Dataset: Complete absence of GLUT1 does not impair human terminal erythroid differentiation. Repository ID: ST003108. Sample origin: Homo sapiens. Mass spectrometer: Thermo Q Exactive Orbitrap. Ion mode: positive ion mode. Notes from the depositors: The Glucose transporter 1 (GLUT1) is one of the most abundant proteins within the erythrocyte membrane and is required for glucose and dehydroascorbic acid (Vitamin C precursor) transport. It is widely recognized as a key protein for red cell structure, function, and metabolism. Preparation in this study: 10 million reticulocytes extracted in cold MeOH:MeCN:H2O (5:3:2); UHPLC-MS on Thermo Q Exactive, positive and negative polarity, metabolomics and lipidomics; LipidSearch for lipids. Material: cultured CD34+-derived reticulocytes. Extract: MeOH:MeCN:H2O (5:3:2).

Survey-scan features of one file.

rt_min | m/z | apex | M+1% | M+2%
0.42 | 137.0596 | 8.9e3 | - | -
0.42 | 181.1223 | 8.4e3 | - | -
0.42 | 159.9456 | 8.4e3 | - | -
0.42 | 237.1121 | 7.6e3 | - | -
0.42 | 269.2473 | 7.6e3 | - | -
0.42 | 129.0203 | 7.6e3 | - | -
0.42 | 74.0690 | 7.3e3 | - | -
0.42 | 114.9565 | 7.3e3 | - | -
0.42 | 156.9745 | 6.9e3 | - | -
0.43 | 232.9800 | 9.2e3 | - | -
0.43 | 135.0806 | 7.6e3 | - | -
0.44 | 115.0756 | 2.0e4 | - | -
0.44 | 181.0830 | 9.6e3 | - | -
0.44 | 119.0858 | 9.0e3 | - | -
0.44 | 380.2553 | 8.4e3 | - | -
0.44 | 79.0550 | 7.7e3 | - | -
0.44 | 146.0811 | 7.7e3 | - | -
0.44 | 103.0395 | 6.9e3 | - | -
0.44 | 187.1341 | 6.2e3 | - | -
0.44 | 178.0353 | 6.1e3 | - | -
0.46 | 155.0703 | 8.3e3 | - | -
0.46 | 156.9908 | 6.8e3 | - | -
0.46 | 337.0747 | 6.7e3 | - | -
0.46 | 384.9668 | 8.2e3 | - | -
0.49 | 97.0766 | 8.8e3 | - | -
0.49 | 113.9408 | 8.3e3 | - | -
0.50 | 224.0671 | 8.1e3 | - | -
0.50 | 123.9645 | 7.2e3 | - | -
0.50 | 485.1119 | 6.9e3 | - | -
0.50 | 113.0907 | 6.3e3 | - | -
0.50 | 155.9671 | 6.3e3 | - | -
0.51 | 115.0506 | 1.1e4 | - | -
0.51 | 238.1296 | 7.9e3 | - | -
0.51 | 167.9985 | 5.9e3 | - | -
0.52 | 213.1484 | 7.9e3 | - | -
0.52 | 70.0741 | 7.4e3 | - | -
0.52 | 115.0870 | 7.1e3 | - | -
0.53 | 297.1150 | 1.6e4 | - | -
0.53 | 185.1175 | 1.2e4 | - | -
0.53 | 197.1032 | 9.5e3 | - | -
0.53 | 269.2835 | 7.8e3 | - | -
0.53 | 115.0393 | 7.6e3 | - | -
0.53 | 251.8289 | 2.7e4 | - | -
0.53 | 91.0579 | 1.2e4 | - | -
0.53 | 163.0753 | 8.4e3 | - | -
0.53 | 142.0864 | 7.2e3 | - | -
0.54 | 71.5299 | 1.5e5 | - | -
0.55 | 93.6025 | 1.6e5 | - | -
0.55 | 177.0244 | 1.9e4 | - | -
0.55 | 117.9908 | 2.0e5 | - | -
0.55 | 168.4444 | 1.1e5 | 20 | -
0.55 | 252.1630 | 7.3e4 | - | -
0.55 | 119.9879 | 7.0e4 | - | -
0.55 | 80.0352 | 6.3e4 | - | -
0.55 | 233.9679 | 5.5e4 | - | -
0.55 | 169.0458 | 5.4e4 | - | -
0.55 | 255.9387 | 5.4e4 | - | -
0.55 | 101.9775 | 4.4e4 | - | -
0.55 | 234.1811 | 3.9e4 | - | -
0.55 | 202.9969 | 3.9e4 | - | -
0.55 | 126.5947 | 3.9e4 | - | -
0.55 | 227.9443 | 3.7e4 | - | -
0.55 | 161.9801 | 3.7e4 | - | -
0.55 | 179.9811 | 3.4e4 | - | -
0.55 | 244.9468 | 3.1e4 | - | -
0.55 | 85.5910 | 2.7e4 | - | -
0.55 | 86.0789 | 2.7e4 | - | -
0.55 | 79.5870 | 2.5e4 | - | -
0.55 | 263.9466 | 2.3e4 | - | -
0.55 | 403.9990 | 2.1e4 | - | -
0.55 | 65.0739 | 2.1e4 | - | -
0.55 | 145.0094 | 2.0e4 | - | -
0.56 | 86.9934 | 2.6e5 | - | -
0.56 | 85.0893 | 2.5e5 | - | -
0.56 | 94.5474 | 2.4e5 | - | -
0.56 | 71.5316 | 2.3e5 | - | -
0.56 | 68.9830 | 2.2e5 | - | -
0.56 | 101.0257 | 2.1e5 | - | -
0.56 | 182.9623 | 2.0e5 | 23 | 32
0.56 | 225.9864 | 1.8e5 | - | -
0.56 | 86.0971 | 1.8e5 | - | -
0.56 | 224.9894 | 1.7e5 | - | -
0.56 | 265.0153 | 1.7e5 | 27 | -
0.56 | 218.9835 | 1.6e5 | - | -
0.56 | 84.0383 | 1.6e5 | - | -
0.56 | 124.0414 | 1.5e5 | - | -
0.56 | 75.0331 | 1.2e5 | - | -
0.56 | 91.0148 | 1.1e5 | - | -
0.56 | 90.5076 | 1.1e5 | - | -
0.56 | 231.9707 | 8.6e4 | - | -
0.56 | 118.0352 | 7.5e4 | - | -
0.56 | 159.0138 | 7.0e4 | - | -
0.56 | 124.0245 | 6.8e4 | - | -
0.56 | 66.0198 | 6.8e4 | - | -
0.56 | 268.9478 | 6.7e4 | - | -
0.56 | 105.0037 | 6.5e4 | - | -
0.56 | 89.5456 | 6.1e4 | - | -
0.56 | 95.5461 | 5.9e4 | - | -
0.56 | 142.0349 | 5.9e4 | - | -
0.56 | 136.0244 | 5.6e4 | - | -
